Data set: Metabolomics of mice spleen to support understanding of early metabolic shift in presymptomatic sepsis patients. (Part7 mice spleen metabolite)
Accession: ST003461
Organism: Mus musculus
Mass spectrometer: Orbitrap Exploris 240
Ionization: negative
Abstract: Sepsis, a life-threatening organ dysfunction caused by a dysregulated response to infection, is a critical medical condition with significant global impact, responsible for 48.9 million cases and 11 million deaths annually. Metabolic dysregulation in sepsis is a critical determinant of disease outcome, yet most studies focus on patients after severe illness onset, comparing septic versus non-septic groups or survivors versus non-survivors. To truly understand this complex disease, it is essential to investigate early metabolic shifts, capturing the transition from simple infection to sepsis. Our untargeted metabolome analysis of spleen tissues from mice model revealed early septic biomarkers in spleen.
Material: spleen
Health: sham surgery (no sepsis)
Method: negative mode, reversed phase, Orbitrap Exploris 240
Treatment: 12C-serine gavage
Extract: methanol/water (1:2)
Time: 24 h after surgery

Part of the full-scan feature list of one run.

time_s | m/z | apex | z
357 | 329.081 | 2.0e5 | -
357 | 356.018 | 1.9e5 | -
357 | 319.052 | 1.9e5 | -
357 | 312.079 | 1.3e5 | -
357 | 357.025 | 1.2e5 | -
357 | 244.076 | 1.1e5 | -
357 | 549.212 | 1.0e5 | -
357 | 328.073 | 9.3e4 | -
357 | 297.143 | 8.7e4 | -
357 | 390.095 | 6.3e4 | -
357 | 372.083 | 6.2e4 | -
357 | 475.011 | 6.2e4 | -
357 | 163.929 | 5.7e4 | -
357 | 149.887 | 5.6e4 | -
358 | 459.319 | 5.3e5 | 1
358 | 400.170 | 2.3e5 | 1
358 | 516.341 | 1.6e5 | -
358 | 322.154 | 1.4e5 | -
358 | 343.148 | 1.1e5 | -
358 | 481.143 | 8.7e4 | -
358 | 370.083 | 8.3e4 | -
358 | 727.342 | 8.2e4 | 1
358 | 332.183 | 7.2e4 | -
358 | 446.176 | 5.6e4 | -
358 | 368.159 | 5.5e4 | -
358 | 538.165 | 3.0e5 | -
358 | 664.348 | 1.4e5 | 2
358 | 323.125 | 1.4e5 | -
358 | 314.136 | 1.3e5 | -
358 | 328.188 | 1.0e5 | 1
358 | 334.189 | 9.4e4 | -
358 | 287.125 | 8.1e4 | -
358 | 359.183 | 7.3e4 | -
358 | 405.144 | 6.5e4 | -
359 | 241.119 | 5.5e5 | 1
359 | 358.047 | 2.7e5 | -
359 | 313.049 | 1.8e5 | -
359 | 281.112 | 1.6e5 | -
359 | 349.026 | 1.5e5 | -
359 | 348.018 | 1.5e5 | -
359 | 481.242 | 1.4e5 | -
359 | 380.194 | 1.2e5 | -
359 | 359.055 | 1.0e5 | -
359 | 354.052 | 7.7e4 | -
359 | 383.995 | 7.1e4 | -
359 | 128.035 | 6.2e4 | -
360 | 444.196 | 1.3e5 | -
360 | 408.178 | 1.1e5 | -
360 | 663.265 | 7.2e4 | 1
360 | 582.289 | 6.7e4 | -
360 | 130.087 | 3.3e5 | 1
360 | 721.307 | 1.8e5 | 1
360 | 350.172 | 1.0e5 | -
360 | 643.379 | 8.4e4 | -
360 | 267.111 | 6.4e4 | -
361 | 267.081 | 3.1e5 | -
361 | 344.031 | 2.8e5 | -
361 | 345.039 | 2.3e5 | -
361 | 267.096 | 2.2e5 | -
361 | 210.077 | 1.8e5 | -
361 | 334.002 | 1.4e5 | -
361 | 335.011 | 1.4e5 | -
361 | 299.034 | 1.3e5 | -
361 | 183.114 | 9.1e4 | -
361 | 288.157 | 8.9e4 | -
361 | 513.221 | 8.3e4 | -
361 | 338.149 | 6.2e4 | -
362 | 300.193 | 5.0e5 | 1
362 | 332.125 | 4.9e5 | -
362 | 875.427 | 2.7e5 | 1
362 | 414.186 | 2.3e5 | -
362 | 343.199 | 2.3e5 | -
362 | 336.170 | 1.1e5 | -
362 | 343.995 | 1.1e5 | -
362 | 628.830 | 9.7e4 | 2
362 | 457.192 | 9.5e4 | -
362 | 399.111 | 9.2e4 | -
362 | 861.999 | 9.0e4 | -
362 | 546.315 | 8.9e4 | -
362 | 363.189 | 6.0e4 | -
362 | 491.284 | 1.5e5 | -
362 | 291.102 | 1.3e5 | -
362 | 651.782 | 1.3e5 | -
362 | 582.191 | 1.1e5 | -
362 | 308.138 | 9.6e4 | -
362 | 422.118 | 8.8e4 | -
362 | 371.230 | 7.7e4 | -
363 | 321.985 | 4.9e5 | -
363 | 648.354 | 3.6e5 | 2
363 | 464.265 | 2.5e5 | 1
363 | 322.993 | 2.1e5 | -
363 | 357.961 | 1.8e5 | -
363 | 323.982 | 1.7e5 | -
363 | 474.294 | 1.4e5 | -
363 | 542.282 | 1.3e5 | 1
363 | 359.958 | 1.1e5 | -
363 | 240.135 | 1.0e5 | -
363 | 428.288 | 1.0e5 | -
363 | 112.989 | 8.5e4 | -
363 | 301.084 | 6.0e4 | -
363 | 432.946 | 5.7e4 | -
364 | 594.760 | 4.0e5 | 2
364 | 538.119 | 3.6e5 | -
364 | 520.112 | 3.5e5 | 1
364 | 287.016 | 1.8e5 | -
364 | 639.348 | 1.6e5 | -
364 | 269.073 | 1.6e5 | -
364 | 328.019 | 1.3e5 | -
364 | 461.244 | 9.6e4 | -
364 | 296.092 | 7.3e4 | -
364 | 652.340 | 6.5e4 | -
364 | 324.990 | 6.1e4 | -
364 | 357.214 | 5.9e4 | -
364 | 271.070 | 5.5e4 | -
364 | 365.097 | 5.6e5 | 1
364 | 350.021 | 4.3e5 | -
364 | 351.029 | 2.7e5 | -
364 | 339.992 | 2.4e5 | -
364 | 348.160 | 2.3e5 | -
364 | 556.127 | 2.1e5 | -
364 | 341.000 | 1.4e5 | -
364 | 344.183 | 1.3e5 | -
364 | 376.976 | 1.1e5 | -
364 | 375.968 | 1.0e5 | -
364 | 948.024 | 8.9e4 | -
364 | 353.029 | 8.8e4 | -
364 | 680.879 | 8.6e4 | -
364 | 277.100 | 8.3e4 | -
364 | 750.427 | 7.9e4 | -
364 | 341.989 | 7.8e4 | -
364 | 419.016 | 7.7e4 | -
364 | 377.965 | 7.0e4 | -
364 | 411.225 | 6.6e4 | -
364 | 387.078 | 6.3e4 | -
364 | 378.973 | 6.2e4 | -
364 | 436.197 | 6.0e4 | -
364 | 305.023 | 5.7e4 | -
365 | 392.108 | 2.7e5 | -
365 | 581.256 | 2.4e5 | 1
365 | 692.362 | 2.3e5 | 2
365 | 566.180 | 7.7e4 | -
365 | 535.250 | 7.5e4 | -
365 | 567.187 | 7.5e4 | -
365 | 258.146 | 6.6e4 | -
365 | 541.372 | 6.3e4 | -
366 | 582.289 | 3.7e5 | 1
366 | 423.037 | 2.7e5 | -
366 | 272.162 | 2.1e5 | -
366 | 582.317 | 1.6e5 | -
366 | 316.188 | 1.6e5 | -
366 | 378.039 | 1.6e5 | -
366 | 171.012 | 1.5e5 | -
366 | 413.009 | 1.3e5 | -
366 | 741.358 | 1.3e5 | 1
366 | 304.134 | 9.6e4 | -
366 | 346.102 | 8.9e4 | -
366 | 443.176 | 8.4e4 | -
366 | 164.072 | 6.6e4 | -
366 | 366.180 | 4.6e5 | -
366 | 376.188 | 3.4e5 | 1
366 | 393.199 | 3.3e5 | -
366 | 286.177 | 2.4e5 | -
366 | 609.326 | 1.9e5 | -
366 | 368.177 | 1.3e5 | -
366 | 564.308 | 1.1e5 | -
366 | 530.239 | 1.1e5 | 2
366 | 302.172 | 1.1e5 | -
366 | 669.400 | 9.1e4 | -
366 | 413.126 | 8.6e4 | -
367 | 357.251 | 2.9e5 | -
367 | 475.126 | 2.5e5 | -
367 | 465.098 | 2.4e5 | -
367 | 364.049 | 1.5e5 | -
367 | 455.069 | 1.5e5 | -
367 | 430.128 | 1.4e5 | -
367 | 356.200 | 1.4e5 | -
367 | 384.123 | 1.3e5 | -
367 | 433.210 | 1.2e5 | -
367 | 420.100 | 1.2e5 | -
367 | 429.120 | 1.0e5 | -
367 | 457.065 | 9.7e4 | -
367 | 389.187 | 9.2e4 | -
367 | 456.076 | 9.1e4 | -
367 | 437.053 | 8.2e4 | -
367 | 467.094 | 7.1e4 | -
367 | 466.179 | 5.9e4 | -
367 | 532.335 | 5.7e4 | -
368 | 592.340 | 3.9e5 | -
368 | 396.022 | 2.8e5 | -
368 | 366.016 | 1.6e5 | -
368 | 320.162 | 1.3e5 | -
368 | 355.199 | 7.7e4 | -
368 | 463.260 | 7.4e4 | -
368 | 698.314 | 6.2e4 | -
368 | 288.157 | 4.5e5 | 1
368 | 523.264 | 3.7e5 | -
368 | 375.121 | 3.7e5 | -
368 | 308.125 | 1.6e5 | -
368 | 394.199 | 1.4e5 | -
368 | 402.150 | 1.1e5 | -
368 | 583.253 | 8.9e4 | -
368 | 315.117 | 8.8e4 | -
368 | 346.162 | 7.4e4 | -
369 | 374.097 | 4.7e5 | -
369 | 360.029 | 4.3e5 | -
369 | 491.291 | 3.6e5 | 1
369 | 274.120 | 3.1e5 | 1
369 | 358.198 | 2.7e5 | -
369 | 245.114 | 2.0e5 | -
369 | 394.998 | 2.0e5 | -
369 | 591.316 | 1.2e5 | -
369 | 428.016 | 6.6e4 | -
369 | 505.960 | 5.8e4 | -
369 | 247.130 | 5.6e4 | -
370 | 350.172 | 5.4e5 | 1
370 | 464.165 | 4.7e5 | -
370 | 300.193 | 4.1e5 | -
370 | 629.316 | 3.8e5 | 1
370 | 386.149 | 3.6e5 | -
370 | 348.005 | 3.3e5 | -
370 | 349.013 | 3.2e5 | -
370 | 328.092 | 3.2e5 | -
370 | 396.178 | 2.2e5 | -
370 | 416.194 | 2.0e5 | -
370 | 563.111 | 1.9e5 | -
370 | 413.168 | 1.9e5 | -
370 | 401.032 | 1.5e5 | -
370 | 343.148 | 1.4e5 | -
370 | 378.167 | 1.4e5 | -
370 | 370.084 | 1.3e5 | -
370 | 271.070 | 1.3e5 | -
370 | 659.322 | 1.2e5 | 2
370 | 407.207 | 1.2e5 | -
370 | 457.304 | 1.0e5 | -
370 | 589.185 | 1.0e5 | -
370 | 338.984 | 1.0e5 | -
370 | 394.011 | 9.8e4 | -
370 | 506.944 | 9.1e4 | -
370 | 350.000 | 9.0e4 | -
370 | 230.153 | 8.5e4 | -
370 | 387.225 | 7.4e4 | -
370 | 185.166 | 6.5e4 | -
370 | 318.147 | 6.0e4 | -
370 | 494.943 | 5.6e4 | -
370 | 374.078 | 3.8e5 | 1
370 | 346.209 | 2.8e5 | -
370 | 371.230 | 2.4e5 | -
370 | 451.168 | 2.0e5 | -
370 | 403.184 | 1.9e5 | -
370 | 300.204 | 1.7e5 | -
370 | 329.081 | 1.4e5 | -
370 | 385.257 | 1.3e5 | -
370 | 485.223 | 1.1e5 | -
370 | 324.133 | 1.0e5 | -
370 | 145.051 | 9.9e4 | -
370 | 814.422 | 9.8e4 | -
370 | 366.215 | 8.0e4 | -
370 | 319.052 | 7.6e4 | -
370 | 558.236 | 7.6e4 | -
370 | 297.143 | 6.5e4 | -
371 | 420.218 | 3.7e5 | -
371 | 713.376 | 2.2e5 | -
371 | 453.226 | 1.5e5 | -
371 | 526.230 | 1.4e5 | -
371 | 573.753 | 1.2e5 | 2
371 | 334.977 | 9.7e4 | -
371 | 669.336 | 7.2e4 | -
372 | 426.171 | 5.4e5 | -
372 | 142.051 | 4.0e5 | -
372 | 148.044 | 4.0e5 | -
372 | 370.002 | 3.0e5 | 1
372 | 336.157 | 2.0e5 | -
372 | 495.283 | 2.0e5 | -
372 | 849.448 | 1.2e5 | -
372 | 229.119 | 1.1e5 | -
372 | 376.037 | 1.1e5 | -
372 | 359.974 | 1.1e5 | -
372 | 782.405 | 9.5e4 | -
372 | 117.056 | 9.0e4 | -
372 | 289.980 | 8.6e4 | -
372 | 279.950 | 7.9e4 | -
372 | 784.411 | 6.4e4 | -
372 | 315.927 | 6.3e4 | -
372 | 304.047 | 6.0e4 | -
372 | 234.061 | 5.9e4 | -
372 | 371.084 | 5.5e4 | -
372 | 554.147 | 4.2e5 | -
372 | 399.189 | 4.0e5 | 1
372 | 584.158 | 3.9e5 | -
372 | 471.225 | 3.6e5 | -
372 | 365.044 | 3.3e5 | 1
372 | 590.124 | 3.2e5 | -
372 | 568.300 | 2.6e5 | 1
372 | 338.149 | 2.6e5 | -
372 | 335.034 | 2.5e5 | -
372 | 333.107 | 2.3e5 | -
372 | 620.135 | 2.3e5 | -
372 | 432.153 | 1.9e5 | -
372 | 355.015 | 1.8e5 | 1
372 | 389.984 | 1.6e5 | -
372 | 325.005 | 1.4e5 | -
372 | 560.113 | 1.4e5 | -
372 | 303.096 | 1.4e5 | -
372 | 493.234 | 1.3e5 | -
372 | 746.421 | 1.3e5 | 1
372 | 356.004 | 1.3e5 | -
372 | 538.235 | 1.2e5 | 2
372 | 328.117 | 1.1e5 | -
372 | 360.042 | 1.1e5 | -
372 | 360.981 | 1.1e5 | -
372 | 390.992 | 1.0e5 | -
372 | 570.142 | 9.2e4 | -
372 | 889.443 | 9.1e4 | -
372 | 523.220 | 8.6e4 | -
372 | 349.102 | 8.3e4 | -
372 | 401.094 | 7.8e4 | -
372 | 494.274 | 7.4e4 | -
372 | 348.178 | 7.2e4 | -
372 | 730.860 | 7.2e4 | -
372 | 392.989 | 7.2e4 | -
372 | 433.032 | 6.7e4 | -
372 | 391.981 | 6.0e4 | -
372 | 236.106 | 5.9e4 | -
372 | 480.964 | 5.9e4 | -
372 | 334.026 | 5.6e4 | -
372 | 291.116 | 5.5e4 | -
373 | 538.289 | 5.3e5 | 1
373 | 354.008 | 3.9e5 | -
373 | 316.152 | 3.4e5 | 1
373 | 416.165 | 2.4e5 | 1
373 | 259.130 | 1.8e5 | -
373 | 129.056 | 1.4e5 | -
373 | 514.214 | 1.3e5 | -
373 | 562.214 | 1.3e5 | -
373 | 484.197 | 1.2e5 | -
373 | 436.197 | 1.1e5 | -
373 | 112.988 | 1.0e5 | -
373 | 542.283 | 9.2e4 | -
373 | 567.298 | 8.8e4 | -
373 | 340.146 | 7.8e4 | -
373 | 601.768 | 7.3e4 | -
373 | 365.168 | 6.0e4 | -
373 | 511.216 | 5.7e4 | -
374 | 392.183 | 3.5e5 | 1
374 | 386.155 | 2.8e5 | -
374 | 747.369 | 1.8e5 | -
374 | 380.146 | 1.4e5 | -
374 | 330.167 | 1.1e5 | -
374 | 335.157 | 5.5e4 | -
374 | 501.218 | 4.0e5 | 1
374 | 423.202 | 3.0e5 | -
374 | 450.221 | 1.5e5 | -
374 | 387.225 | 1.2e5 | -
374 | 302.172 | 1.1e5 | -
374 | 433.231 | 8.4e4 | -
374 | 217.866 | 7.4e4 | -
374 | 450.149 | 7.4e4 | -
374 | 726.380 | 6.0e4 | -
374 | 559.774 | 5.9e4 | -
374 | 358.117 | 5.7e4 | -
375 | 135.902 | 3.1e5 | -
375 | 790.390 | 2.7e5 | 1
375 | 331.141 | 2.5e5 | -
375 | 402.150 | 1.1e5 | -
375 | 322.118 | 9.5e4 | -
375 | 400.134 | 8.9e4 | -
375 | 288.156 | 8.5e4 | -
375 | 373.209 | 7.7e4 | -
375 | 372.133 | 7.1e4 | -
375 | 436.134 | 6.7e4 | -
375 | 391.199 | 6.3e4 | -
375 | 127.870 | 5.5e4 | -
375 | 322.141 | 2.8e5 | 1
375 | 366.180 | 2.2e5 | -
375 | 444.197 | 2.0e5 | 1
375 | 406.050 | 1.6e5 | -
375 | 387.189 | 1.5e5 | -
375 | 125.873 | 1.1e5 | -
375 | 312.193 | 1.0e5 | -
375 | 553.300 | 8.0e4 | -
375 | 172.868 | 7.8e4 | -
375 | 275.104 | 7.8e4 | -
375 | 392.031 | 7.6e4 | -
375 | 375.121 | 7.4e4 | -
375 | 396.021 | 7.0e4 | -
375 | 368.177 | 7.0e4 | -
375 | 376.209 | 6.6e4 | -
375 | 309.110 | 5.9e4 | -
376 | 805.926 | 2.9e5 | 2
376 | 225.897 | 2.9e5 | -
376 | 814.349 | 2.1e5 | 1
376 | 341.183 | 1.6e5 | 1
376 | 308.138 | 7.6e4 | -
376 | 407.107 | 7.4e4 | -
377 | 538.300 | 5.1e5 | -
377 | 458.299 | 1.9e5 | -
377 | 525.268 | 1.7e5 | 1
377 | 429.236 | 1.0e5 | -
377 | 463.220 | 9.1e4 | -
377 | 358.198 | 2.4e5 | -
